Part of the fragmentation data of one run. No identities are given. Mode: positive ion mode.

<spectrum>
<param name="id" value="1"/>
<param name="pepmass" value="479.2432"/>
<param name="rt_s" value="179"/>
<mz>50.9047 116.0656 133.0560 138.0480 141.0964 171.0763 212.1077 231.1407 233.1123 236.8910 246.1554 251.1194 260.1302 263.1527 268.1161 286.1370 308.1331 323.1668 337.1788 345.1221 353.2215 372.1385 383.1895 383.7354 386.0402 405.1694 421.7135 427.7232</mz>
<intensity>13 24 13 12 12 22 12 11 10 11 12 20 11 13 13 100 11 13 11 13 16 11 19 12 13 12 19 11</intensity>
</spectrum>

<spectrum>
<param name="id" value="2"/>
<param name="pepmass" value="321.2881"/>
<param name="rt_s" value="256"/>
<mz>57.0231 81.0624 95.0920 99.0375 102.0844 109.0837 121.0622 123.1137 131.0845 144.8998 145.0451 151.0586 156.0966 160.0603 160.0829 173.0102 200.9136 203.1146 217.1225 217.1577 227.1387 232.9576 233.1894 234.1858 242.1425 260.1977 277.0228 284.1919</mz>
<intensity>9 11 11 21 13 9 11 12 15 11 25 12 12 11 11 12 10 12 10 39 11 9 100 17 10 10 11 10</intensity>
</spectrum>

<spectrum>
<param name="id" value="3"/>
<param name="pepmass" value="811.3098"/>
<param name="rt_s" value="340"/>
<mz>112.0456 142.0045 146.9769 155.1192 184.0798 187.1047 245.0742 260.9451 286.1454 311.1380 312.9816 409.1584 409.3346 416.0785 425.1367 426.1404 426.2279 427.1377 428.1426 441.2427 441.3011 445.1596 448.1424 495.9673 506.7875 689.9245 694.1969 741.2674</mz>
<intensity>4 3 3 3 4 3 3 3 3 4 3 9 3 3 100 24 3 15 4 3 4 4 4 3 4 3 3 3</intensity>
</spectrum>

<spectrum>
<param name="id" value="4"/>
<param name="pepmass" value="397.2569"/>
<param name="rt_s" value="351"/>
<mz>107.0433 109.0982 111.1133 133.0950 147.0734 149.0551 149.0958 159.0801 163.1080 164.1127 164.9969 173.0938 175.0346 177.0364 186.9988 219.1697 219.2041 220.9794 226.9799 267.1208 268.1238 294.1809 303.1950 313.1998 323.1865 324.1896 331.2101 331.2825</mz>
<intensity>25 11 13 13 15 32 14 28 100 12 11 13 14 11 18 55 11 12 14 44 21 14 11 25 14 13 13 14</intensity>
</spectrum>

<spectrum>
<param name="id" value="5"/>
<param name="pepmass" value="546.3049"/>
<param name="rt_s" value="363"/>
<mz>58.0364 84.0765 105.0644 107.0791 119.0810 124.9868 130.0781 130.1566 133.1086 135.0492 135.0774 185.0089 203.0183 208.1285 226.1191 284.1450 286.0313 332.9417 337.1041 369.2262 375.3090 376.7661 377.1702 437.2001 471.1674 472.1819 489.1422 511.1181</mz>
<intensity>9 10 9 9 100 9 9 15 9 9 34 10 9 9 9 9 12 11 11 9 10 13 9 23 13 10 10 11</intensity>
</spectrum>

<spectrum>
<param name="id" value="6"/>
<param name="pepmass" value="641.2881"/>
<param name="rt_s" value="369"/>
<mz>119.0781 166.0378 175.0451 185.0088 213.0178 225.1295 227.1759 228.1755 233.0721 300.1114 301.1153 302.1105 309.1183 317.1098 339.2901 366.4278 367.1475 367.6503 368.1580 371.1498 376.1448 434.1850 434.6848 435.1877 437.1930 438.1981 444.2000 512.1990</mz>
<intensity>18 29 10 9 9 9 8 11 30 100 29 19 8 9 9 10 66 36 16 9 8 35 32 17 18 10 10 9</intensity>
</spectrum>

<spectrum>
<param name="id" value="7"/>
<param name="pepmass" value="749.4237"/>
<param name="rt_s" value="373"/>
<mz>82.9069 95.0802 119.0801 123.1137 135.0746 136.0722 141.0610 184.0696 290.9846 315.3637 335.2207 337.2237 338.2000 411.0139 415.2046 430.1648 436.9902 437.1930 437.2709 438.1946 439.2036 545.0933 552.0349 584.9140 602.2369 611.1479 612.4902 688.4484</mz>
<intensity>9 10 8 10 10 9 8 9 8 9 21 12 10 8 10 8 8 100 17 44 9 8 8 9 9 8 9 8</intensity>
</spectrum>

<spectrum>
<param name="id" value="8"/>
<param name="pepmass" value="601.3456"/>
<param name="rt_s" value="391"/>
<mz>154.0246 156.0666 186.1111 223.0767 252.2843 282.2797 283.2780 295.0645 302.1785 303.3545 307.2655 308.2698 322.2708 322.3171 323.1587 324.1635 325.2036 331.1742 339.2885 340.2905 356.2111 359.2075 396.2224 437.1939 483.2423 509.3332 542.3109 567.2047</mz>
<intensity>6 7 7 8 8 20 9 6 6 8 7 8 22 7 100 22 7 6 21 24 6 7 7 7 7 7 9 8</intensity>
</spectrum>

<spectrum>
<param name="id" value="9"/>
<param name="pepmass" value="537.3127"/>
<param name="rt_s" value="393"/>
<mz>107.0750 128.0252 152.0103 155.1043 159.0606 184.0698 225.0938 240.1542 250.1414 250.2231 262.1402 263.1363 264.9128 271.1416 275.2849 280.1489 281.0502 281.1602 293.1140 353.1631 392.0503 406.3357 417.7058 450.2813 519.3079 520.2998 527.6678 537.3107</mz>
<intensity>7 13 10 8 9 9 7 10 8 8 12 8 9 8 9 52 8 17 7 9 8 9 7 11 16 9 10 100</intensity>
</spectrum>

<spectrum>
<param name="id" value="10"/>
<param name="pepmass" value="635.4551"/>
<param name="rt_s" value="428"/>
<mz>65.9305 170.0657 243.0871 244.7573 261.1832 282.0816 282.2722 317.2376 319.1965 321.2358 335.2200 337.0862 337.2050 337.9005 338.2089 339.1931 341.2031 342.2591 343.2223 355.2133 356.2144 357.2137 370.1973 433.2793 467.3066 500.3961 619.5160 635.4567</mz>
<intensity>9 10 10 9 10 12 9 9 13 13 17 9 50 9 18 23 9 8 13 100 35 9 11 10 10 9 9 20</intensity>
</spectrum>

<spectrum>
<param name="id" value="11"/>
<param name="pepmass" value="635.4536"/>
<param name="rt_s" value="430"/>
<mz>112.1088 125.0913 184.0691 237.9446 242.2884 243.0882 248.7665 261.0998 264.3149 282.2916 335.2183 336.2287 337.2031 338.2071 339.1894 343.2195 351.1827 355.2141 356.2150 357.2374 370.2046 371.3069 416.2693 441.3348 459.2314 469.8479 492.2516 635.4509</mz>
<intensity>9 9 14 9 8 9 8 10 10 9 20 9 38 9 42 9 9 100 26 9 13 10 10 8 8 10 9 12</intensity>
</spectrum>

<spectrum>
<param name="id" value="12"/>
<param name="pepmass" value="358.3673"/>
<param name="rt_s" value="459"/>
<mz>99.0345 102.0282 105.0260 106.0776 125.0003 151.0588 156.1064 175.1137 184.0720 190.1245 194.0940 196.1038 205.0060 218.9837 249.0773 252.1802 273.1491 314.3368 315.3498 316.1446 338.2953 340.3583 341.3661 341.6599 342.3547 356.2188 356.3677 358.3667</mz>
<intensity>7 15 11 25 10 10 7 8 13 9 11 14 11 11 9 9 8 17 11 8 14 15 13 11 12 8 9 100</intensity>
</spectrum>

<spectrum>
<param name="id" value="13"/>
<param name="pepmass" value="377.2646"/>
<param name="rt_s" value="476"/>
<mz>97.0581 101.0546 107.0811 127.0354 143.0768 155.0748 157.0964 159.0083 171.1093 172.9553 182.0825 183.0807 189.1635 194.0975 195.0920 205.0486 206.0575 213.1630 232.0799 236.2032 265.1689 281.1474 294.1432 305.2933 309.0172 337.2082 343.2121 357.6645</mz>
<intensity>24 29 30 28 27 26 32 21 31 21 100 38 30 24 78 23 23 27 56 28 23 28 21 22 27 35 40 25</intensity>
</spectrum>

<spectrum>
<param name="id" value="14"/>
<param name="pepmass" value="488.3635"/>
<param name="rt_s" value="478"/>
<mz>79.0466 95.0785 97.0973 98.9790 116.0152 145.0482 151.0709 161.9369 207.0618 212.1136 218.0608 225.0665 227.0968 272.1380 276.1105 280.2548 283.9910 299.2002 311.1979 325.2035 328.2325 344.2130 344.2882 357.2510 370.3309 397.3191 477.2233 488.3605</mz>
<intensity>16 19 16 20 19 13 14 15 18 16 22 15 15 14 16 13 13 15 18 14 13 15 13 13 14 14 18 100</intensity>
</spectrum>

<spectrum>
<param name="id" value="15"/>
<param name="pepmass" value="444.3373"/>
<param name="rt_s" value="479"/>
<mz>103.0891 110.0660 111.1092 137.0154 147.0446 155.0229 155.0971 167.1154 179.1748 184.0719 186.0921 192.1250 201.0011 216.9702 237.2247 259.1983 300.2189 304.0196 331.2176 336.3747 337.1736 366.2986 400.2566 406.9857 424.3959 426.3884 428.3404 444.3360</mz>
<intensity>12 12 14 10 13 11 11 11 10 20 10 12 9 12 8 15 8 9 14 9 10 12 12 10 12 9 9 100</intensity>
</spectrum>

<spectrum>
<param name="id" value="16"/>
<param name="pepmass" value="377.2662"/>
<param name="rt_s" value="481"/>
<mz>106.0572 118.9196 119.0823 125.1003 125.8554 133.0997 134.9986 143.0825 152.9632 157.0991 159.1162 182.0818 184.0990 194.0899 195.0874 195.1185 196.1012 213.1632 228.9732 237.1117 237.1362 280.9211 302.2029 306.3222 321.2654 360.3427 375.2101 377.2675</mz>
<intensity>20 21 21 23 22 18 22 42 20 20 21 100 28 34 27 21 28 21 19 24 17 17 17 18 21 24 20 50</intensity>
</spectrum>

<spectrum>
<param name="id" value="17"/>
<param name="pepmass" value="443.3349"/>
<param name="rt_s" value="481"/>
<mz>84.0148 93.0656 95.0815 121.0973 140.0619 154.9067 161.1286 184.9550 190.0179 196.0911 201.1704 216.9792 229.1658 261.1191 278.0829 285.1616 288.9539 297.1239 301.2085 337.2980 338.2990 342.2997 364.3119 369.2113 377.2799 385.1625 440.4131 443.3398</mz>
<intensity>9 9 11 8 7 11 10 9 11 7 9 7 9 8 7 7 10 8 8 8 8 8 8 8 9 7 8 100</intensity>
</spectrum>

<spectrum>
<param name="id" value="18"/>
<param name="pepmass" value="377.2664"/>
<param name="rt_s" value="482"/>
<mz>81.0619 93.0637 99.8969 121.0688 124.9993 131.0004 133.0974 134.0555 136.9294 143.0818 146.0916 154.0567 182.0810 189.0898 194.0947 195.0902 213.1399 228.9821 232.0631 237.1055 264.2732 279.1014 307.2098 316.1410 320.0728 339.2284 357.2663 375.3748</mz>
<intensity>37 28 28 43 51 32 48 49 41 47 32 27 100 42 78 39 37 39 34 36 34 30 47 34 41 43 28 30</intensity>
</spectrum>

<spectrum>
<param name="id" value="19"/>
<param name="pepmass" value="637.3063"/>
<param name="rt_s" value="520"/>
<mz>83.0445 100.1035 148.1167 184.0728 225.1119 255.1781 264.2697 265.2723 283.2844 314.2102 335.2160 337.0196 337.1937 338.0240 389.2572 393.0860 394.0977 395.0877 462.3376 464.3701 469.1182 509.2923 525.1818 526.1793 581.2427 582.2431 583.2278 637.3026</mz>
<intensity>9 9 9 10 11 9 18 17 9 9 16 27 10 10 12 14 12 11 10 9 10 11 25 16 100 24 10 29</intensity>
</spectrum>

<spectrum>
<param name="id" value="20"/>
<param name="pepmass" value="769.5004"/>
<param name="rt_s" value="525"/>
<mz>120.9616 126.1028 138.0488 139.0191 164.0056 165.1630 166.0071 184.0705 195.0004 196.0043 223.9117 277.2148 350.6987 375.2295 398.3023 413.2640 441.2974 461.2753 515.2720 575.5007 576.5092 577.5093 631.5609 702.6238 707.4639 709.5040 723.4990 769.4948</mz>
<intensity>47 24 15 22 76 18 18 95 100 16 16 18 20 18 16 18 17 17 17 23 26 20 17 19 19 19 18 28</intensity>
</spectrum>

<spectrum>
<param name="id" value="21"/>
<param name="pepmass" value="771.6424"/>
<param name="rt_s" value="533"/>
<mz>53.0344 84.0786 93.0636 100.0738 111.1092 113.0895 141.9905 146.9771 162.1039 171.1328 176.1489 181.1519 184.0702 185.0730 185.0777 192.9222 195.0006 209.1537 250.1714 427.2362 478.2575 565.5537 566.5611 575.4982 631.5556 633.5811 769.5080 769.5701</mz>
<intensity>11 11 10 11 12 10 10 10 14 10 10 10 100 15 10 10 77 11 10 12 10 15 10 11 11 14 17 10</intensity>
</spectrum>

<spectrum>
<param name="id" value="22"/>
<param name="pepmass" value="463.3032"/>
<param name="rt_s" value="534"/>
<mz>107.0441 109.0630 123.1137 125.0802 133.0950 137.0666 148.1096 183.0538 184.0746 184.1717 185.9782 191.1783 206.0546 217.1401 217.1665 236.2277 239.0533 242.8514 255.2927 279.0711 281.2174 289.1635 333.1618 347.1935 351.1763 352.1794 400.2765 463.3059</mz>
<intensity>12 19 10 12 14 13 10 10 15 13 10 12 13 12 10 12 12 11 9 12 10 12 10 15 37 9 10 100</intensity>
</spectrum>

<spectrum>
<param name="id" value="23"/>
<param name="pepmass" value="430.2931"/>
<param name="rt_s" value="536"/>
<mz>100.0718 103.0447 109.0941 110.0553 115.0451 120.0757 121.0610 139.0706 153.0958 166.0869 168.0650 181.0804 185.0819 195.0595 199.1284 202.1186 204.1081 216.0751 224.1140 240.2346 299.2552 315.1554 318.1670 319.1686 339.1840 354.1205 402.4348 430.2909</mz>
<intensity>12 11 12 12 10 58 12 35 10 10 11 21 9 12 9 11 12 9 10 12 9 10 23 17 10 11 10 100</intensity>
</spectrum>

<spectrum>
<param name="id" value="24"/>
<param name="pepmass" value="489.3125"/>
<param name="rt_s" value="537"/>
<mz>101.0626 133.0789 139.1105 151.0684 156.0864 177.0973 193.1900 195.1039 213.0643 213.1049 213.1339 240.0652 276.9897 296.3257 302.2233 307.1104 315.1483 343.2893 345.2958 374.0815 374.1545 378.3381 415.1225 470.3091 470.6541 486.3727 487.3517 489.3108</mz>
<intensity>10 7 10 9 11 7 7 8 6 8 8 8 8 9 8 7 6 7 7 9 6 9 8 7 9 8 12 100</intensity>
</spectrum>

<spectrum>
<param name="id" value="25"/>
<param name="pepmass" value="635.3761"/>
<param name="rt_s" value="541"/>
<mz>131.1050 184.0702 205.0860 211.0409 233.0669 244.1325 251.0897 265.2757 300.2671 327.2202 354.2029 356.1735 359.2320 403.2125 460.2718 461.2730 463.2350 465.2173 515.3380 520.3074 521.2817 554.7003 572.3961 575.3557 632.4094 633.4108 633.4594 635.3765</mz>
<intensity>16 39 36 19 14 14 15 14 13 19 21 18 24 22 14 24 39 18 25 15 16 14 13 47 48 49 34 100</intensity>
</spectrum>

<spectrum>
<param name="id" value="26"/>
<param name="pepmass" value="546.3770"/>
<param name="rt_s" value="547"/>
<mz>79.0501 100.0161 151.0721 161.0174 161.0542 165.0506 166.1198 177.0867 189.1225 207.0602 207.1003 225.0718 226.0316 233.0738 276.1597 293.0975 305.1922 325.0774 378.2338 416.2348 430.2679 434.2478 435.2055 437.2238 489.3149 505.3214 511.0527 546.3730</mz>
<intensity>12 13 14 12 12 11 11 12 13 23 16 12 11 22 12 11 14 13 15 23 12 11 11 16 19 12 11 100</intensity>
</spectrum>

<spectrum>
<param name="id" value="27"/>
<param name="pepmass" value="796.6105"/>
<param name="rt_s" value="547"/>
<mz>122.1034 140.0664 146.9755 156.1833 184.0707 185.0727 185.9890 225.1598 265.2531 281.2807 301.2098 337.3414 378.1890 428.3444 459.2431 564.7786 583.3910 591.5651 607.3773 735.5303 737.5408 738.5574 740.5445 741.5219 742.5429 793.4831 794.6031 796.6044</mz>
<intensity>17 17 60 21 100 21 17 17 21 21 25 17 32 20 22 18 17 25 17 62 23 57 17 20 17 18 26 43</intensity>
</spectrum>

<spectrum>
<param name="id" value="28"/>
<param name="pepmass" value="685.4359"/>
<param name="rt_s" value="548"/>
<mz>117.0947 121.0796 123.1180 184.0690 279.2704 293.2008 296.1136 318.1193 326.3621 327.2287 328.2310 329.2341 336.1665 338.1704 351.2123 382.3191 401.1873 409.2540 468.3235 508.0682 554.3112 565.1796 607.4200 609.3827 665.4490 672.5081 682.5563 685.4354</mz>
<intensity>15 12 13 37 14 14 13 13 13 52 19 14 12 13 13 13 15 14 18 15 12 12 16 13 13 14 12 100</intensity>
</spectrum>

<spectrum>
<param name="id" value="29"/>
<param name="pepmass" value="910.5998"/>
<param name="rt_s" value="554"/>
<mz>98.0261 124.0795 162.0724 199.2014 221.0830 248.1587 277.2104 304.0022 305.9761 314.2694 334.0853 355.1089 359.0252 435.1969 475.2755 489.2749 490.3372 548.4259 565.5394 577.5199 578.5201 593.3719 740.5146 762.4977 788.5312 876.5648 877.4006 906.5312</mz>
<intensity>17 15 67 16 16 17 17 15 22 15 15 15 16 14 18 17 16 16 17 100 57 14 24 15 24 14 19 22</intensity>
</spectrum>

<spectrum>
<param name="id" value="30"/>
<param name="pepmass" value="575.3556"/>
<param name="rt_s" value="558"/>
<mz>86.0901 91.0475 113.0918 121.1037 122.8668 132.0855 135.1092 146.1059 158.0845 177.0867 205.0808 233.0783 251.0897 252.1052 261.2536 264.2276 269.0981 333.0976 365.1959 403.2049 463.2300 464.2419 515.3326 535.3399 542.4323 572.3848 573.4247 575.3513</mz>
<intensity>10 10 9 9 9 10 10 12 10 10 14 10 45 12 9 9 26 13 12 11 24 11 22 14 10 14 17 100</intensity>
</spectrum>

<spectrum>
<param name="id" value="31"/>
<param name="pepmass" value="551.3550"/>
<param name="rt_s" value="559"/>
<mz>152.0154 163.1457 177.0867 179.0665 182.0814 184.0556 185.0799 186.0811 187.0831 204.1370 224.2479 225.0374 225.0698 250.1409 250.2517 251.0867 251.1417 264.2651 276.1217 327.1038 327.1672 437.2148 439.2271 489.3276 491.3350 548.4071 549.3400 551.3544</mz>
<intensity>14 14 14 21 13 14 66 14 14 13 14 14 30 14 19 52 15 38 19 14 14 40 36 14 23 14 91 100</intensity>
</spectrum>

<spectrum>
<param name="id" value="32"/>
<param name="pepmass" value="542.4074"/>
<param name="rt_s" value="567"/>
<mz>67.8981 79.0483 133.0587 139.0715 150.0853 156.0647 161.0594 165.0551 167.0660 179.0675 182.1458 185.0780 190.1237 193.0833 194.0474 201.1644 207.0618 218.1127 225.0744 244.1355 247.1513 255.0852 258.1271 264.1224 265.1369 281.1378 282.1387 321.8888</mz>
<intensity>16 15 26 23 16 28 15 36 16 61 15 15 29 17 17 18 46 16 100 18 15 21 35 63 31 25 22 18</intensity>
</spectrum>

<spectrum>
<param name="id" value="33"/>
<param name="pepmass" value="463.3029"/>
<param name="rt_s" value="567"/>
<mz>106.0713 107.0604 109.9741 142.0210 177.0944 180.1124 181.0553 182.0490 184.0703 209.0441 230.9411 232.0632 272.9843 277.1019 285.9503 286.1789 298.2722 318.1968 320.1505 351.1772 352.1784 357.1416 367.2955 377.1979 393.9774 403.3081 460.3051 463.3022</mz>
<intensity>8 8 10 10 9 9 7 7 7 8 9 7 8 7 8 7 8 8 6 23 19 7 9 6 7 7 7 100</intensity>
</spectrum>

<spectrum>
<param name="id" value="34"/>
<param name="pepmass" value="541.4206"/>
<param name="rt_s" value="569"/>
<mz>102.0462 107.0791 138.0644 147.1145 155.0674 165.0507 179.0672 181.1171 183.0640 188.9557 192.1331 207.0704 212.2439 218.1166 220.0940 225.0766 240.1145 258.2422 263.1100 264.1194 265.1278 281.1403 282.2833 438.2959 485.2683 498.3291 499.2669 539.4920</mz>
<intensity>14 15 17 15 24 22 17 16 56 16 31 18 16 16 34 44 14 14 26 100 22 37 16 13 15 21 13 21</intensity>
</spectrum>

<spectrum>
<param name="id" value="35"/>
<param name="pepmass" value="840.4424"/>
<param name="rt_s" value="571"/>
<mz>86.0883 146.9781 175.0960 184.0711 218.1078 226.9081 233.0638 245.9172 342.1669 400.2088 423.1899 493.1651 503.4998 540.1751 570.1483 575.5079 577.5398 582.4694 607.3893 654.6071 778.6022 780.5887 781.5942 782.6188 822.4581 823.4341 837.6850 838.6893</mz>
<intensity>13 15 9 100 11 9 10 15 10 9 15 10 9 10 10 9 10 9 9 11 27 18 13 10 10 19 24 10</intensity>
</spectrum>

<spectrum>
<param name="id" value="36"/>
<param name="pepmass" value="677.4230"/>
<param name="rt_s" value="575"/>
<mz>184.0710 207.1230 233.0909 262.0726 279.0869 280.0861 297.0918 393.1526 495.2671 496.2852 505.2769 506.2762 535.4660 536.4648 551.3287 563.3449 565.2985 567.3036 607.3929 608.3922 617.4057 618.4042 621.3571 663.4507 674.4589 675.4000 675.4695 677.4243</mz>
<intensity>7 8 6 7 6 11 7 6 8 7 35 20 6 6 8 6 16 7 16 8 25 14 7 9 18 6 7 100</intensity>
</spectrum>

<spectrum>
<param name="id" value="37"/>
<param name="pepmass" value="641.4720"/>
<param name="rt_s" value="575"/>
<mz>101.0638 123.0519 207.1301 223.0931 224.1020 228.1376 229.1202 234.1435 235.1495 246.1465 256.1288 262.1410 263.1423 274.1424 280.1526 281.1572 283.1160 284.1271 292.1562 302.1368 320.1480 321.1534 338.1647 376.2149 416.1980 472.2664 477.3223 584.3890</mz>
<intensity>15 9 21 18 10 12 9 84 15 9 28 30 9 36 97 21 13 15 14 29 100 14 9 13 10 12 10 19</intensity>
</spectrum>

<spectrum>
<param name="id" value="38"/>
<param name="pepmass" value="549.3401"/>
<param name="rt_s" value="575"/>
<mz>103.0063 121.0658 137.0575 138.0690 152.0644 157.0930 160.9643 165.0495 178.1702 181.0795 183.0626 184.0778 200.1141 204.1396 222.1135 223.1151 264.2697 266.1340 276.1235 293.1709 294.1734 323.2883 337.1587 376.1855 433.2911 489.3243 547.3743 549.3380</mz>
<intensity>20 22 46 27 20 26 21 21 20 22 48 25 20 38 20 36 31 24 40 100 56 23 22 35 20 24 33 47</intensity>
</spectrum>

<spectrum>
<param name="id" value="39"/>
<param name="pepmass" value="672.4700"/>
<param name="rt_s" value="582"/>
<mz>131.0911 132.0993 175.0765 185.0465 196.0350 203.0692 207.1039 215.0650 217.1134 233.0775 235.0872 247.2573 251.0885 254.1364 261.0746 264.2662 279.0844 280.0869 281.0869 290.1371 297.0964 297.2328 336.1479 342.3099 353.1557 544.3130 575.4977 655.5125</mz>
<intensity>12 24 13 12 15 13 12 15 13 14 16 14 19 20 23 18 100 18 18 20 50 14 26 12 25 15 23 12</intensity>
</spectrum>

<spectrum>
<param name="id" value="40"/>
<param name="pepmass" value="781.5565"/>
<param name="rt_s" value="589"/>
<mz>134.0714 144.0725 146.9830 149.1337 184.0702 186.1217 301.1370 302.1402 390.1943 391.1734 391.2809 392.2842 393.2925 395.2665 411.3924 413.2654 414.2703 415.2716 424.2112 459.2525 578.5293 590.5252 601.5074 666.4835 718.5223 725.5577 726.5668 778.4928</mz>
<intensity>3 9 4 3 20 4 5 3 3 4 64 10 4 4 3 100 23 4 3 3 3 4 5 6 3 6 4 4</intensity>
</spectrum>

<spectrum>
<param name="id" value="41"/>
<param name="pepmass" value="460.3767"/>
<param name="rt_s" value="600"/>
<mz>109.0776 154.0789 156.1064 181.0503 189.1253 191.1042 215.1237 221.1629 223.1837 236.1728 243.9059 272.1185 279.1545 291.1136 320.3221 327.2466 374.2472 394.3413 398.0487 418.3275 419.3281 420.4046 429.4027 435.9232 458.3184 458.4174 458.4739 460.3759</mz>
<intensity>7 5 6 9 5 7 5 4 7 4 5 8 6 5 6 4 5 5 5 25 12 6 8 6 5 7 4 100</intensity>
</spectrum>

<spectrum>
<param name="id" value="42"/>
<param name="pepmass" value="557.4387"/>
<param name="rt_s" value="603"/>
<mz>89.0535 97.0717 100.0677 104.9421 116.0600 139.0776 157.1087 167.0818 169.1852 186.1162 194.1470 210.1551 229.1292 232.1329 233.0636 261.0928 284.8254 341.1121 356.0756 396.3524 420.0250 488.7074 501.3161 506.4699 517.3944 555.3553 555.4865 557.4395</mz>
<intensity>8 9 9 7 6 7 9 9 9 8 10 8 9 7 7 7 7 8 7 7 7 7 7 10 7 8 7 100</intensity>
</spectrum>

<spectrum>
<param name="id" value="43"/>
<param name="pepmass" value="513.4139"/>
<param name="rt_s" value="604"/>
<mz>98.1009 142.9324 165.1374 173.0599 188.0729 205.1880 257.2720 259.1438 266.1409 268.2692 275.1996 283.2671 286.3105 296.2265 298.0120 301.1357 349.9062 363.7843 411.8807 441.2932 465.9438 466.4374 470.3222 475.4229 475.7653 478.5139 508.7814 513.4140</mz>
<intensity>3 4 4 3 3 2 2 2 3 3 3 2 3 2 3 3 3 3 2 3 3 3 2 2 2 3 2 100</intensity>
</spectrum>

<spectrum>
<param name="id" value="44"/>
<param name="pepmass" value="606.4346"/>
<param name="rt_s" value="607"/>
<mz>115.0726 138.8876 150.0583 161.0953 163.0744 183.1127 189.1276 199.1141 217.1133 218.1221 222.1598 245.1141 250.1728 258.1501 269.2595 276.1600 278.1949 283.2807 304.1531 305.1557 313.2803 322.1645 323.1673 364.0378 416.2791 434.2889 546.4173 606.4324</mz>
<intensity>14 10 10 10 10 12 9 9 16 11 12 10 10 18 10 32 9 11 20 10 11 100 30 9 10 27 28 12</intensity>
</spectrum>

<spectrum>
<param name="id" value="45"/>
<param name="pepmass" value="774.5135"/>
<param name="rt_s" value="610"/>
<mz>86.0939 95.0941 123.0676 184.0720 194.0394 195.0008 202.1556 217.1023 249.1148 259.0865 277.1087 295.1154 308.2980 332.1520 334.1650 337.1272 351.1835 352.1799 353.1865 409.2445 437.8804 712.4877 714.4945 715.5135 717.4568 771.5220 772.5005 774.5126</mz>
<intensity>8 6 6 38 6 8 7 8 8 10 9 40 7 7 23 7 6 12 8 9 8 8 8 9 7 7 31 100</intensity>
</spectrum>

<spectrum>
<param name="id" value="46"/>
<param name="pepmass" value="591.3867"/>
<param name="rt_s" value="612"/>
<mz>118.0453 126.0626 179.0985 195.0621 211.0587 213.0731 214.0784 267.1167 306.2731 307.1121 310.2133 325.2238 335.2127 337.2100 367.1348 391.2733 399.2828 419.2357 474.3030 479.2693 481.2983 527.4449 531.3638 588.4254 588.5531 589.4197 589.5706 591.3870</mz>
<intensity>10 10 10 12 25 18 12 14 10 13 11 11 10 11 15 10 11 18 11 28 11 10 25 19 43 23 11 100</intensity>
</spectrum>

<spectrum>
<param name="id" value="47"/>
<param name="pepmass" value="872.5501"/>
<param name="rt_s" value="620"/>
<mz>86.0902 173.0757 184.0715 186.0786 193.1266 209.1021 231.2075 368.1845 372.1830 390.1945 390.2332 391.1907 395.1866 426.3964 438.4003 446.2348 464.3079 493.1611 605.3960 620.5060 725.5682 756.6147 793.6476 812.5333 813.5620 814.5731 869.6792 872.5471</mz>
<intensity>6 6 11 6 6 6 7 6 9 20 7 9 6 7 7 9 6 7 6 7 13 7 6 7 7 17 6 100</intensity>
</spectrum>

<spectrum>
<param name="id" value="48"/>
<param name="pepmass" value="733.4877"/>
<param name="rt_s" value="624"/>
<mz>86.0920 101.0582 111.8437 120.0886 135.1093 167.9774 183.9128 184.0715 185.0657 201.1476 211.0900 233.0761 246.1461 279.0817 280.0862 281.0940 297.0974 298.1089 561.3411 563.4978 589.5193 591.5961 621.3646 673.4675 730.5138 731.5250 731.6943 733.4872</mz>
<intensity>14 13 12 13 12 14 13 83 13 12 14 12 12 14 19 12 16 12 18 38 23 20 24 13 15 27 20 100</intensity>
</spectrum>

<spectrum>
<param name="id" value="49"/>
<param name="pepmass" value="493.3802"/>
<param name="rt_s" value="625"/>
<mz>109.0600 125.1292 148.1169 153.0515 181.0484 198.0305 199.0557 200.9984 209.1049 253.0464 255.1182 259.1120 265.1658 310.1195 318.7935 321.2333 328.1859 336.3676 365.1632 405.3284 406.3306 433.3199 433.4821 434.3211 451.3340 452.3348 454.3241 493.3737</mz>
<intensity>25 9 8 11 25 9 14 11 8 15 10 10 10 8 12 8 8 8 19 53 25 100 13 28 27 15 12 16</intensity>
</spectrum>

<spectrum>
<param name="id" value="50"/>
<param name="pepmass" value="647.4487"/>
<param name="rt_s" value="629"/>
<mz>73.0221 98.0910 115.0877 163.0695 175.1476 181.0573 183.0488 191.0518 209.0615 253.9919 254.0717 271.0862 276.1136 307.0980 353.0775 387.3418 406.1998 422.7877 423.1962 424.1988 517.3105 529.7388 535.3271 536.3250 584.9328 644.4683 645.5077 647.4514</mz>
<intensity>4 4 3 4 5 5 4 3 3 5 8 3 3 4 3 3 5 4 5 4 4 4 18 5 3 3 3 100</intensity>
</spectrum>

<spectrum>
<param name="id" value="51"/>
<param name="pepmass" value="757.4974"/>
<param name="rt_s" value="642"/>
<mz>100.0757 101.0545 120.9632 125.9777 167.9733 175.1397 177.0892 177.1078 184.0705 185.0800 186.0810 191.1342 195.0021 323.1110 325.3000 373.2321 456.3310 496.3659 525.2919 554.4611 563.5102 565.5247 583.5490 615.4967 641.5214 685.7332 693.4692 757.4940</mz>
<intensity>11 9 9 10 12 13 10 10 100 9 9 9 69 20 10 10 9 9 10 9 10 9 9 11 11 11 10 23</intensity>
</spectrum>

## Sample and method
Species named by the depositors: Homo sapiens
Acquired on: maXis
Preparation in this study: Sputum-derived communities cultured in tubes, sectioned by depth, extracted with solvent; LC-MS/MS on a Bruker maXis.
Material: sputum culture section
Treatment: untreated
Study: 3D WinCF Tubes
MassIVE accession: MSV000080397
